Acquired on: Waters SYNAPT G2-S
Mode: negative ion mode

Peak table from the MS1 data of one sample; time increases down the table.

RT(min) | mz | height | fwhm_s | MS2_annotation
1.41 | 202.072 | 8.1e3 | 17 |
1.41 | 108.045 | 5.1e3 | 20 |
1.49 | 218.997 | 7.2e4 | 20 |
1.49 | 216.910 | 5.3e4 | 37 |
1.49 | 153.019 | 3.6e4 | 12 |
1.49 | 227.997 | 3.0e4 | 17 |
1.49 | 220.976 | 1.2e4 | 16 |
1.49 | 252.055 | 1.1e4 | 16 |
1.49 | 336.859 | 7.1e3 | 34 |
1.49 | 139.040 | 6.1e3 | 20 |
1.49 | 279.018 | 5.8e3 | 16 |
1.49 | 472.782 | 4.7e3 | 24 |
1.49 | 246.007 | 3.7e3 | 16 |
1.55 | 352.832 | 4.5e3 | 37 |
1.55 | 456.808 | 3.6e3 | 24 |
1.61 | 215.104 | 6.9e4 | 12 |
1.61 | 331.067 | 4.6e4 | 12 |
1.61 | 203.002 | 3.9e4 | 24 |
1.61 | 173.093 | 1.2e4 | 12 |
1.61 | 147.066 | 8.2e3 | 20 |
1.61 | 419.027 | 4.8e3 | 30 |
1.61 | 260.024 | 4.7e3 | 20 |
1.61 | 299.077 | 3.8e3 | 12 |
1.69 | 409.044 | 3.8e4 | 17 |
1.69 | 343.067 | 9.3e3 | 17 |
1.69 | 224.059 | 7.7e3 | 38 |
1.69 | 128.035 | 6.7e3 | 63 |
1.69 | 575.056 | 6.1e3 | 17 |
1.75 | 301.057 | 1.6e6 | 17 |
1.75 | 263.023 | 1.6e5 | 17 |
1.75 | 232.976 | 1.4e5 | 17 | C7H5O7S-
1.75 | 113.025 | 1.2e5 | 17 |
1.75 | 274.003 | 8.8e4 | 12 |
1.75 | 137.024 | 8.5e4 | 17 |
1.75 | 175.025 | 5.4e4 | 17 |
1.75 | 315.072 | 4.9e4 | 21 |
1.75 | 161.045 | 3.9e4 | 12 |
1.75 | 359.062 | 1.7e4 | 21 |
1.75 | 413.109 | 1.5e4 | 17 |
1.75 | 341.088 | 9.6e3 | 34 |
1.75 | 101.024 | 6.5e3 | 21 |
1.75 | 129.019 | 6.4e3 | 26 |
1.75 | 289.057 | 5.7e3 | 26 |
1.75 | 437.039 | 3.9e3 | 17 |
1.83 | 357.082 | 1.9e5 | 17 |
1.83 | 214.072 | 5.8e4 | 30 |
1.83 | 277.002 | 2.4e4 | 17 |
1.83 | 262.986 | 2.2e4 | 22 |
1.83 | 290.034 | 1.9e4 | 30 |
1.83 | 249.007 | 1.9e4 | 17 |
1.83 | 188.093 | 1.5e4 | 21 |
1.83 | 232.028 | 1.5e4 | 30 |
1.83 | 325.097 | 9.8e3 | 14 |
1.83 | 159.032 | 8.9e3 | 17 |
1.83 | 389.072 | 8.5e3 | 17 |
1.83 | 477.125 | 7.7e3 | 21 |
1.83 | 162.023 | 6.8e3 | 30 |
1.83 | 183.030 | 6.7e3 | 22 |
1.83 | 381.049 | 6.0e3 | 33 |
1.83 | 124.040 | 5.7e3 | 60 |
1.83 | 294.065 | 5.6e3 | 12 |
1.83 | 309.119 | 4.7e3 | 33 |
1.83 | 373.114 | 4.4e3 | 17 |
1.83 | 200.093 | 4.1e3 | 14 |
1.83 | 293.033 | 3.5e3 | 17 |
1.89 | 261.008 | 3.3e6 | 12 |
1.89 | 204.981 | 2.0e6 | 12 |
1.89 | 246.992 | 1.2e6 | 17 |
1.89 | 125.024 | 2.5e5 | 17 |
1.89 | 167.035 | 1.7e5 | 17 |
1.89 | 233.012 | 9.1e4 | 17 |
1.89 | 203.002 | 6.2e4 | 17 |
1.89 | 381.013 | 4.5e4 | 17 |
1.89 | 123.045 | 4.1e4 | 17 |
1.89 | 295.131 | 3.9e4 | 22 |
1.89 | 305.034 | 3.5e4 | 39 |
1.89 | 204.030 | 3.4e4 | 17 |
1.89 | 395.029 | 2.2e4 | 21 |
1.89 | 258.044 | 1.8e4 | 21 |
1.89 | 279.109 | 1.3e4 | 26 |
1.89 | 197.046 | 1.0e4 | 17 |
1.89 | 153.056 | 8.7e3 | 17 |
1.89 | 435.023 | 5.1e3 | 26 |
1.98 | 188.987 | 5.1e6 | 13 |
1.98 | 230.997 | 1.4e6 | 16 |
1.98 | 109.029 | 9.9e5 | 13 |
1.98 | 308.081 | 1.2e5 | 21 |
1.98 | 151.040 | 9.0e4 | 16 |
1.98 | 302.034 | 7.5e4 | 21 |
1.98 | 181.051 | 6.7e4 | 12 |
1.98 | 371.098 | 3.8e4 | 21 |
1.98 | 108.022 | 1.4e4 | 13 |
1.98 | 274.039 | 1.2e4 | 12 |
1.98 | 278.070 | 8.3e3 | 17 |
1.98 | 369.083 | 8.1e3 | 16 |
1.98 | 107.050 | 6.9e3 | 30 |
1.98 | 124.007 | 5.1e3 | 26 |
2.04 | 144.046 | 1.6e5 | 18 |
2.04 | 304.050 | 7.8e4 | 21 |
2.04 | 303.018 | 5.9e4 | 18 |
2.04 | 355.067 | 2.5e4 | 13 |
2.04 | 227.997 | 2.3e4 | 13 |
2.04 | 308.118 | 1.5e4 | 21 |
2.04 | 399.093 | 1.3e4 | 21 |
2.04 | 429.103 | 1.0e4 | 13 |
2.04 | 313.057 | 1.0e4 | 18 |
2.04 | 274.987 | 8.1e3 | 16 |
2.04 | 149.026 | 5.9e3 | 16 |
2.04 | 195.030 | 4.7e3 | 13 |
2.04 | 431.155 | 4.0e3 | 47 |
2.04 | 331.099 | 3.8e3 | 35 |
2.10 | 273.008 | 9.7e5 | 16 |
2.10 | 275.023 | 5.9e5 | 13 |
2.10 | 258.992 | 5.2e5 | 16 |
2.10 | 193.051 | 2.4e5 | 25 |
2.10 | 247.028 | 2.0e5 | 21 |
2.10 | 179.035 | 1.5e5 | 16 |
2.10 | 163.040 | 1.1e5 | 16 |
2.10 | 135.045 | 8.3e4 | 16 |
2.10 | 167.071 | 2.6e4 | 30 |
2.10 | 609.146 | 1.7e4 | 16 |
2.10 | 195.066 | 1.6e4 | 21 |
2.10 | 291.018 | 1.2e4 | 21 |
2.10 | 289.002 | 9.8e3 | 21 |
2.10 | 218.013 | 6.6e3 | 25 |
2.10 | 209.046 | 6.0e3 | 30 |
2.10 | 317.034 | 5.2e3 | 25 |
2.10 | 276.090 | 4.4e3 | 39 |
2.10 | 621.109 | 4.3e3 | 21 |
2.10 | 333.029 | 3.6e3 | 30 |
2.19 | 245.014 | 7.9e6 | 18 |
2.19 | 165.056 | 5.3e5 | 18 |
2.19 | 242.997 | 3.9e5 | 18 | C9H7O6S-
2.19 | 160.040 | 2.0e5 | 13 |
2.19 | 215.002 | 1.5e5 | 14 |
2.19 | 252.088 | 1.4e5 | 21 |
2.19 | 525.035 | 1.1e5 | 26 |
2.19 | 119.050 | 7.7e4 | 18 |
2.19 | 203.002 | 5.2e4 | 18 |
2.19 | 272.060 | 4.5e4 | 13 |
2.19 | 292.086 | 2.8e4 | 26 |
2.19 | 293.124 | 2.2e4 | 18 |
2.19 | 266.994 | 1.8e4 | 18 |
2.19 | 350.128 | 1.6e4 | 18 |
2.19 | 270.008 | 1.4e4 | 21 |
2.19 | 281.114 | 9.4e3 | 26 |
2.25 | 212.002 | 2.6e6 | 14 |
2.25 | 527.049 | 6.9e4 | 21 |
2.25 | 132.045 | 2.2e4 | 14 |
2.25 | 279.000 | 2.1e4 | 26 |
2.25 | 543.044 | 1.8e4 | 21 |
2.25 | 167.035 | 1.5e4 | 13 |
2.25 | 387.130 | 8.1e3 | 30 |
2.25 | 377.146 | 7.8e3 | 35 |
2.25 | 295.103 | 3.6e3 | 30 |
2.33 | 295.130 | 1.5e6 | 18 |
2.33 | 287.023 | 1.5e5 | 18 |
2.33 | 399.166 | 8.9e4 | 14 |
2.33 | 162.056 | 7.4e4 | 18 |
2.33 | 353.034 | 6.7e4 | 18 |
2.33 | 289.039 | 5.4e4 | 18 |
2.33 | 402.181 | 3.8e4 | 14 |
2.33 | 463.088 | 2.7e4 | 18 |
2.33 | 307.085 | 2.1e4 | 34 |
2.33 | 193.035 | 2.0e4 | 30 |
2.33 | 367.013 | 1.6e4 | 18 |
2.33 | 541.030 | 1.3e4 | 18 |
2.33 | 417.176 | 1.2e4 | 21 |
2.33 | 134.061 | 1.0e4 | 26 |
2.33 | 363.166 | 9.5e3 | 18 |
2.33 | 389.181 | 8.1e3 | 21 |
2.33 | 336.112 | 7.7e3 | 23 |
2.33 | 403.161 | 7.3e3 | 39 |
2.33 | 445.077 | 7.0e3 | 18 |
2.33 | 241.119 | 6.8e3 | 21 |
2.33 | 327.073 | 6.2e3 | 26 |
2.33 | 304.086 | 4.5e3 | 21 |
2.33 | 311.074 | 4.2e3 | 38 |
2.33 | 190.051 | 3.7e3 | 34 |
2.40 | 153.019 | 4.7e5 | 12 |
2.40 | 387.166 | 1.3e5 | 21 |
2.40 | 371.135 | 1.1e5 | 17 |
2.40 | 401.182 | 6.2e4 | 26 |
2.40 | 109.029 | 5.4e4 | 17 |
2.40 | 529.066 | 5.0e4 | 21 |
2.40 | 319.140 | 3.0e4 | 26 |
2.40 | 596.134 | 1.6e4 | 25 |
2.40 | 211.061 | 1.2e4 | 14 |
2.40 | 121.029 | 9.6e3 | 21 |
2.40 | 103.004 | 8.7e3 | 21 |
2.40 | 335.134 | 8.7e3 | 42 |
2.40 | 228.125 | 6.7e3 | 35 |
2.48 | 404.193 | 1.2e6 | 12 |
2.48 | 513.071 | 2.1e5 | 12 |
2.48 | 192.067 | 6.9e4 | 26 |
2.48 | 218.997 | 6.6e4 | 26 |
2.48 | 259.028 | 4.5e4 | 25 |
2.48 | 119.050 | 4.1e4 | 21 |
2.48 | 415.161 | 4.0e4 | 16 |
2.48 | 257.013 | 3.0e4 | 16 |
